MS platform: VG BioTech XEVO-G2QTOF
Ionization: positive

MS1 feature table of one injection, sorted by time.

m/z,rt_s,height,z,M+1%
512.187,314,6.7e2,1,16
670.220,314,5.0e2,1,35
525.166,314,4.7e2,1,52
1019.369,314,8.3e2,-,-
643.185,314,5.8e2,1,32
623.131,314,4.4e2,-,-
525.180,314,7.7e2,-,-
664.118,314,3.5e2,-,-
554.237,314,8.2e2,-,-
1019.328,314,4.9e2,-,-
589.134,314,3.7e2,1,36
723.403,314,3.4e2,-,-
723.380,314,6.7e2,1,56
610.156,314,9.2e2,-,-
473.163,314,4.8e2,-,-
361.088,314,3.6e2,-,-
1018.388,315,8.2e2,-,-
1117.328,315,7.9e2,-,-
527.201,315,3.6e2,-,-
111.020,315,4.0e2,-,-
598.204,315,7.3e2,-,-
1018.329,315,6.1e2,-,-
761.260,315,5.7e2,-,-
636.328,315,5.3e2,-,-
466.203,315,3.4e2,-,-
492.161,315,3.9e2,-,-
611.157,315,6.1e2,-,-
1117.364,316,8.9e2,1,43
611.187,316,5.4e2,-,-
494.171,316,4.6e2,-,-
670.224,316,4.3e2,1,39
579.199,316,3.8e2,1,35
1019.375,316,6.6e2,-,-
1117.312,316,4.7e2,-,-
513.209,316,4.3e2,-,-
627.179,316,3.8e2,-,-
1118.331,316,5.6e2,-,-
492.170,316,3.8e2,-,-
642.201,316,3.4e2,-,-
747.131,316,3.3e2,1,53
530.212,316,4.6e2,-,-
449.200,316,4.0e2,-,-
1217.327,316,4.2e2,-,-
158.957,316,3.5e2,-,-
513.188,316,3.3e2,-,-
467.171,317,3.6e2,-,-
595.191,317,3.4e2,-,-
1217.347,317,7.2e2,-,-
513.199,317,6.0e2,1,22
573.154,317,5.1e2,1,44
1218.293,317,4.3e2,-,-
484.208,317,7.8e2,-,-
632.184,317,3.9e2,-,-
579.186,317,3.6e2,-,-
598.190,317,4.0e2,-,-
598.221,317,3.7e2,-,-
475.187,317,4.2e2,-,-
1039.385,317,4.1e2,-,-
247.134,317,5.2e2,-,-
573.143,318,6.2e2,-,-
1120.382,318,5.4e2,-,-
475.161,318,3.3e2,-,-
1217.302,318,7.1e2,-,-
594.175,318,5.2e2,-,-
467.182,318,6.7e2,-,-
1039.407,318,5.8e2,-,-
449.193,318,4.5e2,-,-
747.135,318,7.5e2,-,-
594.144,318,7.3e2,-,-
612.166,318,3.7e2,-,-
632.186,319,4.0e2,-,-
747.158,319,3.8e2,-,-
466.197,319,9.6e2,-,-
467.162,319,5.5e2,-,-
247.131,319,3.5e2,-,-
495.198,319,5.0e2,-,-
594.165,319,9.1e2,1,26
565.223,319,4.8e2,-,-
158.961,319,4.1e2,-,-
449.195,319,4.0e2,-,-
529.205,319,9.2e2,-,-
1119.385,319,5.9e2,-,-
591.092,319,3.7e2,-,-
573.150,319,6.0e2,-,-
163.039,319,4.8e2,-,-
597.195,319,3.9e2,-,-
612.157,319,3.6e2,-,-
747.145,319,4.7e2,-,-
513.204,320,8.3e2,-,-
610.714,320,5.8e2,2,83
475.178,320,4.4e2,-,-
561.731,320,4.2e2,1,47
915.304,320,3.4e2,-,-
612.283,320,3.4e2,-,-
749.133,320,3.3e2,-,-
552.244,320,9.3e2,-,-
1217.365,320,3.6e2,-,-
428.193,320,7.1e2,-,-
565.211,320,6.2e2,-,-
466.189,320,6.1e2,-,-
276.626,320,4.9e2,-,-
510.173,320,4.6e2,-,-
1021.377,320,3.9e2,-,-
454.269,320,3.5e2,-,-
612.248,320,6.1e2,-,-
553.233,320,6.1e2,-,-
125.060,320,5.8e2,-,-
1137.405,320,5.7e2,-,-
510.191,320,4.6e2,-,-
1138.341,320,9.2e2,-,-
611.145,320,4.9e2,-,-
307.169,320,4.6e2,1,34
202.119,320,4.2e2,-,-
453.280,321,4.1e2,1,37
363.108,321,7.5e2,-,-
632.296,321,3.5e2,-,-
1138.372,321,6.8e2,-,-
651.193,321,6.1e2,-,-
738.342,321,6.0e2,-,-
737.365,321,5.8e2,-,-
650.206,321,8.4e2,-,-
494.172,321,5.9e2,-,-
276.618,321,5.2e2,-,-
552.222,321,3.9e2,-,-
621.168,321,3.4e2,-,-
552.235,321,7.3e2,-,-
163.039,321,3.4e2,-,-
737.340,322,9.2e2,-,-
513.219,322,3.9e2,-,-
747.141,322,4.3e2,-,-
611.179,322,4.7e2,-,-
594.158,322,3.4e2,-,-
494.201,322,4.7e2,-,-
111.020,323,7.6e2,-,-
484.197,323,5.6e2,-,-
554.247,323,4.1e2,-,-
579.189,323,7.6e2,-,-
630.283,323,5.5e2,-,-
185.149,323,3.4e2,-,-
595.187,323,3.9e2,1,23
613.187,323,3.5e2,-,-
567.215,324,8.7e2,-,-
495.194,324,4.0e2,-,-
112.018,324,4.2e2,-,-
163.035,324,3.4e2,-,-
110.020,324,4.4e2,-,-
610.178,324,3.5e2,-,-
579.179,324,6.8e2,-,-
567.230,324,3.6e2,-,-
579.199,324,6.2e2,-,-
287.055,324,5.4e2,-,-
553.260,324,3.8e2,-,-
155.106,325,4.2e2,-,-
510.184,325,8.3e2,-,-
567.190,325,3.6e2,-,-
640.211,325,3.4e2,-,-
639.170,325,4.9e2,-,-
158.961,325,8.1e2,-,-
640.192,325,8.9e2,1,36
287.061,325,4.1e2,-,-
607.162,326,6.7e2,1,35
503.198,326,3.6e2,-,-
513.232,326,7.7e2,-,-
638.207,326,4.3e2,-,-
163.035,326,3.6e2,-,-
640.176,326,3.8e2,-,-
640.205,326,6.1e2,-,-
547.215,326,7.3e2,-,-
513.222,326,6.7e2,-,-
607.128,326,3.7e2,-,-
666.203,326,3.6e2,-,-
638.195,326,6.8e2,-,-
503.214,326,6.6e2,-,-
608.155,327,4.2e2,-,-
579.195,327,5.6e2,-,-
1250.298,327,4.6e2,-,-
593.169,327,9.5e2,-,-
1170.321,327,4.0e2,-,-
765.124,327,3.9e2,-,-
495.213,327,3.8e2,-,-
494.291,327,3.6e2,1,44
593.182,327,5.3e2,-,-
169.084,327,3.7e2,-,-
591.165,327,3.4e2,-,-
491.179,327,3.4e2,-,-
1251.339,327,4.6e2,-,-
504.214,327,4.1e2,-,-
500.204,327,3.9e2,-,-
155.106,327,3.4e2,-,-
503.206,327,7.0e2,-,-
1171.354,327,5.0e2,-,-
1053.387,327,6.2e2,-,-
495.195,327,3.3e2,-,-
487.192,327,4.6e2,-,-
1071.364,327,3.4e2,-,-
511.192,328,8.4e2,-,-
466.266,328,6.2e2,-,-
1053.406,328,4.9e2,-,-
668.184,328,3.5e2,-,-
567.217,328,6.3e2,-,-
481.183,328,4.0e2,-,-
1133.333,328,6.4e2,1,35
628.153,328,4.3e2,-,-
137.132,328,7.0e2,-,-
1170.373,328,8.7e2,1,59
628.163,328,6.5e2,1,21
163.038,328,5.5e2,-,-
608.145,329,5.0e2,-,-
169.088,329,3.6e2,-,-
555.132,329,3.5e2,-,-
1170.330,329,9.9e2,-,-
628.145,329,4.2e2,-,-
586.227,329,7.1e2,-,-
1054.390,329,6.3e2,-,-
1252.305,329,6.3e2,-,-
1133.315,329,3.9e2,-,-
761.140,329,3.8e2,-,-
1071.354,329,3.8e2,-,-
1071.385,329,1.0e3,-,-
567.206,329,3.9e2,-,-
763.133,329,5.8e2,-,-
1155.342,329,4.0e2,-,-
569.234,330,3.8e2,-,-
511.190,330,8.5e2,-,-
1055.380,330,3.9e2,-,-
500.208,330,3.4e2,-,-
1054.360,330,6.0e2,-,-
1054.374,330,8.6e2,-,-
1290.349,330,6.9e2,-,-
1154.383,330,4.9e2,-,-
668.198,330,3.5e2,-,-
609.144,330,3.5e2,-,-
1072.372,330,4.4e2,-,-
481.193,330,3.3e2,-,-
503.217,331,3.8e2,-,-
499.189,331,8.4e2,-,-
1154.332,331,4.6e2,-,-
530.192,331,4.3e2,-,-
163.040,331,5.4e2,-,-
621.210,331,4.8e2,-,-
547.221,331,6.5e2,-,-
547.192,331,6.1e2,-,-
1290.330,331,5.4e2,-,-
481.181,331,4.2e2,-,-
1054.404,331,3.6e2,-,-
763.126,331,5.9e2,-,-
530.206,331,3.4e2,-,-
586.216,331,4.2e2,-,-
500.203,331,3.9e2,1,35
1290.346,331,3.5e2,-,-
503.204,331,3.4e2,-,-
667.203,332,4.8e2,-,-
568.196,332,3.8e2,-,-
667.178,332,9.0e2,-,-
565.197,332,8.7e2,-,-
1053.356,332,7.1e2,-,-
1251.287,332,6.7e2,-,-
566.211,332,5.4e2,-,-
761.137,332,4.0e2,-,-
621.195,332,9.4e2,1,39
1072.406,332,3.8e2,-,-
491.172,332,3.4e2,-,-
511.179,332,5.0e2,-,-
579.191,332,3.7e2,1,39
1054.351,332,3.6e2,-,-
608.165,332,6.1e2,-,-
1169.378,333,7.7e2,-,-
763.140,333,5.8e2,-,-
481.186,333,5.1e2,-,-
1072.389,333,4.8e2,-,-
667.176,333,6.2e2,-,-
1054.383,333,3.8e2,-,-
481.224,333,9.4e2,1,28
1071.392,333,4.4e2,-,-
163.036,333,4.3e2,-,-
511.190,333,4.8e2,-,-
1152.384,333,7.0e2,-,-
1171.370,333,3.8e2,1,31
579.191,334,5.0e2,-,-
1250.282,334,5.1e2,-,-
499.205,334,8.2e2,-,-
763.130,334,6.2e2,1,39
158.961,334,4.1e2,-,-
1249.343,334,6.2e2,-,-
628.168,334,4.9e2,-,-
621.208,334,5.0e2,-,-
579.182,334,3.7e2,-,-
761.125,334,3.7e2,-,-
547.195,335,5.4e2,-,-
546.219,335,7.2e2,-,-
1249.282,335,3.9e2,-,-
110.019,335,3.7e2,-,-
1151.359,335,4.8e2,-,-
511.197,335,4.8e2,-,-
609.161,335,3.9e2,-,-
547.202,335,6.2e2,-,-
565.209,336,7.7e2,1,35
509.199,336,3.7e2,-,-
529.181,336,5.2e2,-,-
110.020,336,3.9e2,-,-
158.962,336,6.0e2,-,-
666.197,336,4.9e2,-,-
579.177,336,4.7e2,-,-
139.111,336,3.6e2,-,-
529.197,336,6.6e2,1,40
529.189,336,4.5e2,-,-
607.158,337,3.9e2,-,-
579.195,337,6.3e2,-,-
465.186,337,3.6e2,-,-
158.961,337,1.0e3,-,-
465.193,337,6.3e2,-,-
579.189,338,7.8e2,-,-
579.178,338,7.0e2,-,-
675.225,338,4.4e2,-,-
579.203,338,4.4e2,1,45
674.221,338,9.2e2,-,-
579.191,338,7.5e2,-,-
545.192,338,4.3e2,-,-
674.229,339,7.2e2,-,-
590.265,339,8.8e2,-,-
646.276,339,4.7e2,-,-
130.966,339,3.5e2,-,-
567.232,339,3.4e2,1,51
1290.153,339,5.7e2,3,133
1289.166,339,3.4e2,3,144
646.268,340,5.3e2,-,-
1290.180,340,6.0e2,1,35
646.255,340,3.9e2,-,-
967.637,340,3.5e2,-,-
169.976,340,3.6e2,-,-
625.169,340,6.1e2,-,-
607.157,340,5.7e2,1,31
646.279,340,5.6e2,1,36
1289.503,340,4.6e2,3,139
1290.491,340,3.8e2,-,-
1289.849,340,3.7e2,1,29
625.146,340,3.4e2,-,-
110.019,341,5.0e2,-,-
158.964,341,5.9e2,-,-
492.171,341,4.0e2,-,-
1290.169,341,3.8e2,1,25
112.018,341,6.3e2,-,-
595.187,342,3.7e2,-,-
333.088,342,3.6e2,-,-
530.200,342,4.5e2,-,-
311.572,342,4.4e2,2,26
565.142,342,7.8e2,1,22
595.198,342,5.1e2,-,-
312.568,342,4.0e2,1,31
300.652,342,3.6e2,-,-
169.971,342,3.5e2,-,-
544.217,342,1.0e3,-,-
618.305,342,4.3e2,-,-
530.215,342,7.4e2,1,38
512.185,342,3.7e2,-,-
565.132,342,3.6e2,-,-
512.207,343,5.8e2,1,21
595.192,343,6.5e2,1,27
609.162,343,4.0e2,-,-
493.187,343,6.1e2,-,-
492.166,343,4.3e2,-,-
544.230,343,5.7e2,-,-
333.083,343,5.4e2,-,-
638.341,343,3.5e2,-,-
565.152,343,7.0e2,1,33
312.577,343,3.7e2,-,-
511.204,345,9.0e2,-,-
717.300,345,4.4e2,1,42
130.965,345,3.9e2,-,-
395.328,345,3.7e2,1,27
163.041,345,3.4e2,-,-
606.236,345,7.1e2,-,-
549.203,345,3.8e2,-,-
527.198,345,6.9e2,1,27
690.241,346,4.5e2,-,-
717.310,346,3.5e2,1,40
690.212,346,6.8e2,1,35
128.950,346,3.4e2,-,-
690.225,346,7.7e2,1,49
449.232,347,4.7e2,-,-
547.192,347,7.8e2,1,19
112.019,347,4.1e2,-,-
110.021,347,3.4e2,-,-
614.237,347,3.9e2,-,-
606.240,347,3.6e2,-,-
158.959,347,6.2e2,-,-
690.225,347,4.5e2,-,-
614.218,348,3.7e2,-,-
503.216,348,9.5e2,-,-
512.193,348,5.7e2,-,-
499.234,348,3.7e2,-,-
579.189,349,4.3e2,-,-
532.214,349,4.0e2,1,43
513.208,349,3.4e2,-,-
503.208,349,8.7e2,-,-
651.202,349,5.3e2,-,-
599.193,349,5.6e2,-,-
1120.408,349,4.7e2,-,-
1022.398,349,4.8e2,-,-
599.212,349,5.7e2,-,-
